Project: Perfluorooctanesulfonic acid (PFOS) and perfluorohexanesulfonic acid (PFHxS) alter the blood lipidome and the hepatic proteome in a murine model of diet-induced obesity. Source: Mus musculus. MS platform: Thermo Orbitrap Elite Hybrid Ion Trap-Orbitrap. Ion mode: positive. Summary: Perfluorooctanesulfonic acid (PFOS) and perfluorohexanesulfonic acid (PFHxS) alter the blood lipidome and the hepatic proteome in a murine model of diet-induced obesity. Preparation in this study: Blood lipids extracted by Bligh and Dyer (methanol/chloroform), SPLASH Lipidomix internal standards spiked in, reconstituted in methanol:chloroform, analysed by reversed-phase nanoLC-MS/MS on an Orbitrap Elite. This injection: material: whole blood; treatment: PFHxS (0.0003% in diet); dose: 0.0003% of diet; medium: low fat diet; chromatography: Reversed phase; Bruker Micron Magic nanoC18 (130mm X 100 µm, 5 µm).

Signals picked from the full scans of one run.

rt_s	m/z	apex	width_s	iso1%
18	618.182	8.7e3	13	-
23	493.029	7.4e3	18	-
23	384.330	5.0e3	18	-
27	351.141	9.3e3	26	-
27	397.183	8.6e3	31	-
27	415.305	8.0e3	17	-
27	385.220	7.2e3	17	-
27	427.194	6.4e3	13	-
27	387.200	5.9e3	22	-
27	442.301	5.6e3	22	-
27	399.290	4.6e3	17	-
31	353.194	9.3e3	13	-
31	361.139	8.5e3	17	-
31	437.215	7.9e3	17	-
31	375.178	6.0e3	17	-
31	393.242	5.6e3	17	-
31	361.162	5.5e3	22	-
31	382.283	4.8e3	17	-
31	431.204	4.1e3	17	-
31	403.173	3.9e3	17	-
157	414.215	3.7e3	18	-
157	427.194	1.9e3	21	-
157	365.229	1.7e3	18	-
162	407.204	6.1e3	26	-
162	392.212	3.2e3	21	-
162	393.188	2.7e3	18	-
162	394.213	2.2e3	21	-
162	350.202	2.0e3	18	-
162	350.186	1.9e3	17	-
162	415.193	1.8e3	17	-
162	405.976	1.6e3	17	-
162	482.266	1.5e3	17	-
166	357.072	8.6e3	14	-
166	389.178	8.4e3	26	-
166	357.012	5.3e3	17	-
166	485.358	5.0e3	21	-
166	363.162	4.5e3	19	-
166	367.173	3.9e3	26	-
166	372.973	3.2e3	13	-
166	456.886	3.2e3	19	-
166	407.189	3.1e3	17	-
166	360.884	3.0e3	17	-
166	382.904	3.0e3	14	-
166	395.048	3.0e3	26	-
166	365.157	2.3e3	21	-
166	374.989	2.3e3	13	-
166	391.016	2.3e3	25	-
166	397.183	2.2e3	21	-
166	391.960	2.1e3	17	-
166	389.251	2.1e3	19	-
166	470.903	2.1e3	19	-
166	468.938	2.0e3	14	-
166	397.096	1.9e3	21	-
166	434.208	1.9e3	17	-
166	495.063	1.9e3	22	-
166	424.305	1.9e3	17	-
166	379.172	1.8e3	13	-
166	375.178	1.7e3	17	-
166	514.889	1.5e3	18	-
166	451.214	1.4e3	19	-
166	693.408	1.4e3	20	-
166	560.930	1.4e3	14	-
166	482.953	1.4e3	15	-
166	495.240	1.2e3	14	-
166	359.240	1.1e3	15	-
166	737.434	1.1e3	19	-
171	376.945	6.8e3	19	-
171	425.287	6.6e3	19	-
171	362.930	5.4e3	19	-
171	442.871	4.3e3	15	26
171	428.855	4.0e3	17	30
171	368.888	3.7e3	15	-
171	608.384	2.9e3	23	-
171	520.848	2.8e3	18	-
171	561.330	2.7e3	19	-
171	506.832	2.6e3	23	-
171	469.328	2.3e3	20	-
171	606.882	2.2e3	18	-
171	362.024	2.0e3	15	-
171	532.900	2.0e3	14	-
171	364.879	2.0e3	14	-
171	442.301	2.0e3	24	-
171	588.871	1.9e3	11	-
171	454.922	1.8e3	15	-
171	546.915	1.8e3	17	-
171	574.856	1.7e3	18	-
171	354.873	1.7e3	12	-
171	440.907	1.7e3	11	-
171	580.814	1.6e3	18	-
171	421.329	1.6e3	19	-
171	376.899	1.5e3	12	-
171	412.876	1.4e3	24	-
171	528.904	1.3e3	17	-
171	575.842	1.3e3	19	-
171	542.920	1.1e3	12	-
171	560.841	1.1e3	25	-
171	548.880	1.1e3	17	-
171	594.830	1.1e3	12	-
171	426.891	1.0e3	14	-
174	615.139	3.1e3	39	-
